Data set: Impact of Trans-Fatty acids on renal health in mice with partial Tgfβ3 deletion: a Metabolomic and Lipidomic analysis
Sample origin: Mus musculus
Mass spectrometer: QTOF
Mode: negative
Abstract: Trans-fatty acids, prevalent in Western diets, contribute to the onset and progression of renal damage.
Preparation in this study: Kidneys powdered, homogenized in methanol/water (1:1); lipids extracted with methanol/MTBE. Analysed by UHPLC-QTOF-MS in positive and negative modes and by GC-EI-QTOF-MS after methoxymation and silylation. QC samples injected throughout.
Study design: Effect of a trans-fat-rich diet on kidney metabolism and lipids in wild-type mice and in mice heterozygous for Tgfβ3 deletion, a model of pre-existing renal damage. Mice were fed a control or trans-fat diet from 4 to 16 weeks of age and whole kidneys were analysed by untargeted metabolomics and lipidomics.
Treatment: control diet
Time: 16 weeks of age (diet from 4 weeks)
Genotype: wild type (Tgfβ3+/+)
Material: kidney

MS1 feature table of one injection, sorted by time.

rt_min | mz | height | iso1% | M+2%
13.55 | 954.102 | 1.0e3 | 67 | -
13.55 | 927.520 | 9.9e2 | - | -
13.55 | 256.953 | 9.6e2 | - | -
13.57 | 199.900 | 2.1e3 | - | -
13.57 | 221.975 | 1.4e3 | - | -
13.57 | 821.534 | 1.2e3 | - | -
13.57 | 1112.728 | 1.0e3 | - | -
13.58 | 892.086 | 2.5e3 | 74 | 81
13.58 | 874.146 | 1.4e3 | - | -
13.58 | 789.531 | 1.4e3 | - | -
13.58 | 791.588 | 1.3e3 | - | -
13.60 | 844.531 | 3.0e3 | 49 | -
13.60 | 889.121 | 1.5e3 | 88 | -
13.60 | 129.867 | 1.0e3 | - | -
13.62 | 838.560 | 1.3e3 | - | -
13.63 | 243.890 | 1.3e3 | - | -
13.65 | 680.058 | 3.8e3 | 62 | -
13.65 | 990.030 | 1.6e3 | 115 | -
13.65 | 814.553 | 1.0e3 | - | -
13.65 | 161.895 | 1.0e3 | - | -
13.65 | 198.892 | 9.7e2 | - | -
13.65 | 876.137 | 9.6e2 | - | -
13.67 | 1013.522 | 2.3e3 | 47 | -
13.67 | 150.009 | 1.2e3 | - | -
13.67 | 236.950 | 1.0e3 | - | -
13.67 | 907.532 | 1.0e3 | - | -
13.67 | 1133.466 | 1.0e3 | - | -
13.68 | 1064.477 | 2.9e3 | 61 | -
13.68 | 976.423 | 2.2e3 | 50 | 36
13.68 | 922.489 | 1.6e3 | - | -
13.68 | 966.470 | 1.4e3 | 60 | -
13.68 | 910.508 | 1.2e3 | - | -
13.68 | 1177.459 | 1.1e3 | 80 | -
13.68 | 108.989 | 9.7e2 | - | -
13.68 | 860.477 | 9.6e2 | - | -
13.70 | 744.497 | 2.2e3 | - | -
13.70 | 1054.520 | 2.1e3 | 103 | -
13.70 | 1109.472 | 1.8e3 | 71 | -
13.70 | 892.466 | 1.7e3 | 91 | 38
13.70 | 1048.502 | 1.7e3 | 64 | -
13.70 | 975.417 | 1.4e3 | - | -
13.70 | 936.508 | 1.2e3 | - | -
13.70 | 908.523 | 1.2e3 | - | -
13.70 | 924.489 | 1.0e3 | - | -
13.70 | 1037.492 | 1.0e3 | 90 | -
13.72 | 902.529 | 3.4e3 | 57 | -
13.72 | 828.481 | 1.0e3 | - | -
13.72 | 934.510 | 1.0e3 | 87 | -
13.72 | 862.434 | 1.0e3 | 61 | -
13.72 | 878.570 | 1.0e3 | - | -
13.73 | 987.537 | 3.8e3 | 37 | -
13.73 | 1045.935 | 1.9e3 | - | -
13.73 | 1066.478 | 1.5e3 | - | -
13.73 | 1132.464 | 1.4e3 | - | -
13.73 | 188.948 | 1.0e3 | - | -
13.73 | 923.490 | 9.8e2 | - | -
13.73 | 896.484 | 9.7e2 | - | -
13.73 | 812.526 | 9.7e2 | - | -
13.75 | 980.513 | 3.7e3 | 53 | -
13.75 | 1095.494 | 1.1e3 | - | -
13.77 | 965.533 | 1.2e3 | 67 | -
13.77 | 878.583 | 1.1e3 | - | -
13.78 | 859.431 | 1.1e3 | - | -
13.78 | 925.484 | 1.0e3 | - | -
13.80 | 1000.496 | 1.5e3 | - | -
13.80 | 932.509 | 1.5e3 | 58 | -
13.80 | 949.484 | 1.2e3 | - | -
13.82 | 949.493 | 1.3e3 | - | -
13.82 | 860.438 | 1.2e3 | 54 | -
13.82 | 793.542 | 1.1e3 | - | -
13.83 | 979.507 | 2.5e3 | - | -
13.83 | 720.496 | 1.7e3 | - | -
13.83 | 123.004 | 1.4e3 | - | -
13.85 | 869.459 | 2.3e3 | - | -
13.85 | 886.505 | 1.8e3 | - | -
13.85 | 942.469 | 1.4e3 | - | -
13.85 | 850.482 | 1.2e3 | - | -
13.85 | 255.233 | 1.2e3 | - | -
13.85 | 888.436 | 9.6e2 | - | -
13.87 | 110.984 | 2.3e3 | - | -
13.87 | 872.481 | 1.8e3 | 56 | -
13.87 | 860.516 | 1.1e3 | - | -
13.88 | 868.464 | 2.3e3 | - | -
13.88 | 925.442 | 1.5e3 | 60 | -
13.88 | 303.233 | 1.5e3 | - | -
13.88 | 838.433 | 1.4e3 | - | -
13.90 | 952.424 | 2.5e3 | 61 | -
13.90 | 980.936 | 2.3e3 | - | -
13.90 | 299.027 | 2.0e3 | - | -
13.90 | 951.419 | 1.8e3 | - | -
13.90 | 900.484 | 1.3e3 | - | -
13.90 | 901.480 | 1.2e3 | - | -
13.90 | 1021.046 | 1.1e3 | 108 | -
13.90 | 943.474 | 1.0e3 | - | -
13.92 | 836.481 | 1.3e3 | - | -
13.92 | 442.973 | 1.2e3 | - | -
13.93 | 743.540 | 2.4e3 | - | -
13.93 | 950.491 | 1.5e3 | - | -
13.93 | 1020.411 | 9.7e2 | - | -
13.95 | 937.609 | 1.9e3 | 66 | -
13.95 | 870.458 | 1.1e3 | - | -
13.95 | 954.428 | 9.7e2 | - | -
13.97 | 972.489 | 3.4e3 | - | -
13.97 | 1004.510 | 2.5e3 | - | -
13.97 | 758.498 | 1.9e3 | - | -
13.97 | 1000.526 | 1.8e3 | - | -
13.97 | 1000.042 | 1.3e3 | 62 | -
13.97 | 1023.536 | 1.1e3 | - | -
13.97 | 1023.047 | 9.9e2 | - | -
13.98 | 938.533 | 2.6e3 | - | -
13.98 | 963.536 | 2.2e3 | - | -
13.98 | 736.549 | 1.7e3 | - | -
13.98 | 940.537 | 1.2e3 | 59 | -
13.98 | 882.429 | 1.1e3 | - | -
14.00 | 1040.479 | 1.7e3 | 79 | -
14.00 | 817.535 | 1.4e3 | - | -
14.00 | 957.518 | 1.1e3 | - | -
14.02 | 878.524 | 2.0e3 | 58 | -
14.02 | 1017.483 | 1.1e3 | - | -
14.03 | 939.537 | 1.6e3 | - | -
14.03 | 819.541 | 1.4e3 | 58 | -
14.03 | 1085.472 | 1.3e3 | 69 | -
14.05 | 818.530 | 1.4e3 | - | -
14.05 | 989.516 | 1.3e3 | - | -
14.07 | 584.526 | 3.0e3 | 41 | -
14.07 | 816.532 | 3.0e3 | - | -
14.07 | 836.550 | 2.5e3 | - | -
14.07 | 683.442 | 1.4e3 | - | -
14.07 | 1030.519 | 1.3e3 | - | -
14.07 | 1016.478 | 1.2e3 | - | -
14.08 | 974.491 | 1.9e3 | 63 | -
14.08 | 1042.483 | 1.2e3 | - | -
14.08 | 785.508 | 9.8e2 | - | -
14.08 | 117.930 | 9.8e2 | - | -
14.08 | 164.895 | 9.6e2 | - | -
14.10 | 1003.509 | 3.9e3 | - | -
14.10 | 973.493 | 1.9e3 | - | -
14.10 | 916.443 | 1.8e3 | 49 | -
14.10 | 1000.510 | 1.5e3 | - | -
14.10 | 911.524 | 1.3e3 | - | -
14.10 | 137.899 | 9.7e2 | - | -
14.12 | 165.939 | 2.0e3 | - | -
14.12 | 915.440 | 1.8e3 | - | -
14.12 | 534.019 | 1.0e3 | - | -
14.12 | 952.491 | 9.7e2 | - | -
14.13 | 948.490 | 2.2e3 | - | -
14.13 | 607.039 | 1.8e3 | - | -
14.13 | 608.526 | 1.5e3 | - | -
14.13 | 906.488 | 1.4e3 | - | -
14.13 | 146.955 | 1.4e3 | - | -
14.13 | 1024.930 | 1.0e3 | - | -
14.15 | 804.479 | 1.8e3 | - | -
14.15 | 1031.531 | 1.5e3 | - | -
14.15 | 1024.506 | 1.4e3 | - | -
14.15 | 166.866 | 1.1e3 | - | -
14.17 | 1013.049 | 1.9e3 | 129 | -
14.17 | 1014.532 | 9.6e2 | - | -
14.18 | 105.014 | 3.0e3 | - | -
14.18 | 225.006 | 1.4e3 | - | -
14.18 | 460.000 | 1.4e3 | - | -
14.18 | 854.522 | 1.3e3 | - | -
14.18 | 1006.518 | 1.1e3 | - | -
14.18 | 262.859 | 1.1e3 | - | -
14.20 | 859.562 | 2.5e3 | - | -
14.20 | 1025.509 | 9.9e2 | - | -
14.22 | 253.919 | 2.9e3 | - | -
14.22 | 254.935 | 1.4e3 | - | -
14.22 | 1036.552 | 1.4e3 | - | -
14.22 | 181.927 | 1.3e3 | - | -
14.22 | 608.038 | 1.3e3 | - | -
14.22 | 447.978 | 1.1e3 | - | -
14.22 | 255.009 | 9.8e2 | - | -
14.23 | 243.890 | 1.1e3 | - | -
14.25 | 163.923 | 2.5e3 | - | -
14.25 | 373.955 | 2.0e3 | - | -
14.25 | 1002.441 | 1.6e3 | 56 | -
14.25 | 918.477 | 1.5e3 | 90 | -
14.25 | 1001.436 | 1.2e3 | - | -
14.25 | 964.134 | 1.2e3 | - | -
14.27 | 933.446 | 3.9e3 | - | -
14.27 | 810.558 | 2.6e3 | 48 | -
14.27 | 672.497 | 2.0e3 | - | -
14.27 | 798.561 | 1.1e3 | 82 | -
14.28 | 210.949 | 1.1e3 | - | -
14.30 | 944.561 | 2.2e3 | 55 | -
14.30 | 814.500 | 1.4e3 | - | -
14.30 | 207.975 | 1.1e3 | - | -
14.30 | 922.499 | 1.0e3 | - | -
14.30 | 928.562 | 1.0e3 | - | -
14.30 | 949.156 | 1.0e3 | 76 | -
14.30 | 98.938 | 9.7e2 | - | -
14.32 | 127.870 | 2.9e3 | - | -
14.32 | 96.939 | 1.0e3 | - | -
14.33 | 888.451 | 1.2e3 | - | -
14.33 | 939.528 | 1.0e3 | - | -
14.37 | 209.928 | 1.6e3 | - | -
14.37 | 759.504 | 1.3e3 | - | -
14.37 | 136.909 | 1.1e3 | - | -
14.38 | 886.452 | 1.8e3 | - | -
14.38 | 810.545 | 1.7e3 | - | -
